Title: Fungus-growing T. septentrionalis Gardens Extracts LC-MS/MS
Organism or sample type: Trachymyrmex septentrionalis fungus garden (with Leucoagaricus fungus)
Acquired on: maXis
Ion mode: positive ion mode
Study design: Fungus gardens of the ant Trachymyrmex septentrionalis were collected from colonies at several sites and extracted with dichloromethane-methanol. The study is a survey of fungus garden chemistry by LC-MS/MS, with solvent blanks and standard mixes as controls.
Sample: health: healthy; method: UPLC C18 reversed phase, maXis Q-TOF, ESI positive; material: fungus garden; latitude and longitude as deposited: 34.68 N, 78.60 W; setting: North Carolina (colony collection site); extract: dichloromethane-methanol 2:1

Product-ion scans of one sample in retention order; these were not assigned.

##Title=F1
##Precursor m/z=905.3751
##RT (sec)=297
(335.073 14)
(357.059 100)
(358.054 18)
(533.126 45)
(534.143 12)
(575.303 9)
(729.300 74)
(730.304 29)
(731.325 9)
(905.373 15)

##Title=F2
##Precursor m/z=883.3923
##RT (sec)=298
(98.985 3)
(173.023 28)
(211.207 7)
(261.039 33)
(335.075 100)
(336.079 6)
(355.248 6)
(373.263 3)

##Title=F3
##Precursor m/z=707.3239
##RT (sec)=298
(98.984 36)
(155.014 15)
(163.060 15)
(173.023 55)
(249.043 16)
(261.036 86)
(335.076 100)
(341.025 22)
(409.159 48)
(425.164 21)

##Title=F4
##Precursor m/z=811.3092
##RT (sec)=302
(177.113 8)
(227.757 5)
(409.163 25)
(425.133 100)
(426.139 12)
(427.125 8)
(428.129 6)
(526.264 6)
(622.014 8)
(636.354 7)

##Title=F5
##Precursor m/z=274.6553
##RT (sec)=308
(106.064 100)
(107.066 24)
(132.042 78)
(137.096 19)
(214.062 32)
(225.103 81)
(227.063 45)
(228.063 19)
(235.134 20)
(268.119 19)

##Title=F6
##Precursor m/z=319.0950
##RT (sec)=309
(148.024 100)
(149.037 15)
(182.011 28)
(183.009 13)
(190.078 20)
(210.009 28)
(211.148 17)
(218.065 32)
(291.098 18)
(319.096 20)

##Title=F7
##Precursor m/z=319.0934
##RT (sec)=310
(148.024 100)
(149.024 19)
(150.038 15)
(182.011 53)
(184.081 13)
(199.153 13)
(209.024 22)
(210.005 14)
(217.076 16)
(279.112 14)

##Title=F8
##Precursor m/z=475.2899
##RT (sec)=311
(101.061 56)
(111.049 37)
(115.077 19)
(129.057 100)
(131.089 12)
(141.097 12)
(211.134 12)
(229.149 25)
(270.946 10)
(290.079 11)

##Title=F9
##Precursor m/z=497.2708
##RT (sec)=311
(159.120 5)
(227.028 5)
(229.142 5)
(325.084 5)
(333.109 10)
(353.248 5)
(370.243 6)
(398.197 5)
(451.115 5)
(497.272 100)

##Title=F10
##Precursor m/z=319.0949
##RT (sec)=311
(148.024 100)
(150.050 17)
(182.009 61)
(183.015 40)
(204.037 17)
(209.040 16)
(210.007 77)
(219.115 17)
(221.166 19)
(291.093 18)

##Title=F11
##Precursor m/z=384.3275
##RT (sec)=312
(95.089 19)
(105.076 14)
(109.101 40)
(113.007 15)
(117.071 14)
(208.105 18)
(257.189 21)
(326.290 14)
(343.187 14)
(384.330 100)

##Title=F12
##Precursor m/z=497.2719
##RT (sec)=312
(100.046 14)
(102.067 15)
(175.107 14)
(225.109 11)
(249.018 13)
(253.085 12)
(269.160 12)
(294.995 12)
(402.227 15)
(497.270 100)

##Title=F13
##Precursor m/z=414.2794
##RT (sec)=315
(159.081 100)
(160.081 11)
(199.100 4)
(237.127 47)
(238.128 9)
(312.142 5)
(315.171 49)
(316.179 12)
(317.179 7)
(322.002 4)

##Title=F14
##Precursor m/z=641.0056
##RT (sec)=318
(146.097 9)
(210.122 11)
(237.974 10)
(265.124 8)
(311.256 14)
(396.225 11)
(601.887 10)
(602.016 100)
(637.955 9)
(641.013 21)

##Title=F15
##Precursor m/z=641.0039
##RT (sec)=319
(133.088 84)
(181.164 52)
(227.114 48)
(309.184 45)
(311.258 64)
(357.070 55)
(394.973 45)
(409.185 100)
(602.035 100)
(603.011 63)

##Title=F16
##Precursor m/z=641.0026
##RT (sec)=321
(133.089 53)
(190.123 87)
(215.166 57)
(226.103 47)
(253.127 51)
(283.174 54)
(315.148 56)
(409.167 57)
(410.192 77)
(602.010 100)

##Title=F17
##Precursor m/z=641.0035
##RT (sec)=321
(117.094 26)
(133.085 39)
(155.103 25)
(168.104 32)
(251.163 25)
(279.139 34)
(344.099 35)
(409.175 37)
(514.982 30)
(602.023 100)

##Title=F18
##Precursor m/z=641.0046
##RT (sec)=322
(133.095 33)
(178.120 25)
(221.136 23)
(223.042 21)
(335.153 26)
(517.985 21)
(540.025 23)
(542.000 24)
(562.983 22)
(602.024 100)

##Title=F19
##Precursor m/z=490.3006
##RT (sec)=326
(101.063 25)
(111.040 26)
(129.050 18)
(155.069 100)
(173.076 21)
(222.101 15)
(259.156 14)
(289.081 20)
(333.142 16)
(408.265 17)

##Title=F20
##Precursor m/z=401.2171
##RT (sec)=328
(101.062 7)
(111.047 19)
(127.079 7)
(129.060 8)
(155.072 43)
(156.076 12)
(173.083 100)
(211.138 11)
(255.159 9)
(401.212 21)

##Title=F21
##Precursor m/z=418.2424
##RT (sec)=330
(101.058 34)
(111.044 37)
(155.074 80)
(173.078 100)
(183.152 21)
(255.159 46)
(273.168 19)
(301.127 20)
(401.222 81)
(402.219 26)

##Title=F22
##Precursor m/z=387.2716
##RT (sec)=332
(106.043 7)
(138.034 5)
(178.052 5)
(198.036 5)
(207.992 5)
(241.154 5)
(254.940 5)
(327.020 5)
(343.172 12)
(387.272 100)

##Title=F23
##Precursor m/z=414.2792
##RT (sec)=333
(105.070 3)
(159.082 4)
(209.133 6)
(237.128 100)
(238.130 22)
(315.173 49)
(316.180 9)

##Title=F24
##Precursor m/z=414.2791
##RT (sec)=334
(105.071 5)
(159.079 3)
(209.132 5)
(237.127 100)
(238.131 18)
(315.173 39)
(316.178 8)

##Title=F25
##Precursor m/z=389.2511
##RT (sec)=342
(111.045 3)
(119.004 3)
(147.120 2)
(168.994 3)
(198.045 3)
(215.125 12)
(265.127 2)
(344.200 2)
(387.229 2)
(389.250 100)

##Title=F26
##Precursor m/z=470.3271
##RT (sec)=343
(175.150 5)
(191.147 11)
(192.149 4)
(203.147 15)
(229.142 4)
(241.126 7)
(297.189 5)
(353.251 100)
(354.252 18)
(467.234 4)

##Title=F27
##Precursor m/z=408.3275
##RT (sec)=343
(123.123 7)
(157.064 4)
(177.098 4)
(261.152 6)
(279.177 4)
(326.251 28)
(327.253 14)
(343.104 4)
(361.034 5)
(408.328 100)

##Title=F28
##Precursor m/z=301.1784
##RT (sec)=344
(129.069 24)
(133.107 33)
(155.089 30)
(167.061 100)
(167.998 33)
(184.127 26)
(185.071 71)
(195.061 30)
(253.199 41)
(299.220 49)

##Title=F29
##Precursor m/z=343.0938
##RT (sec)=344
(96.045 5)
(136.020 5)
(165.979 10)
(166.986 8)
(228.037 6)
(243.007 11)
(261.016 100)
(261.072 9)
(262.020 15)
(263.012 8)

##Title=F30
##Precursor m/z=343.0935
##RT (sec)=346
(107.088 16)
(131.106 25)
(181.077 18)
(233.033 18)
(261.015 100)
(261.077 17)
(262.028 15)
(263.007 28)
(263.028 16)
(343.090 19)
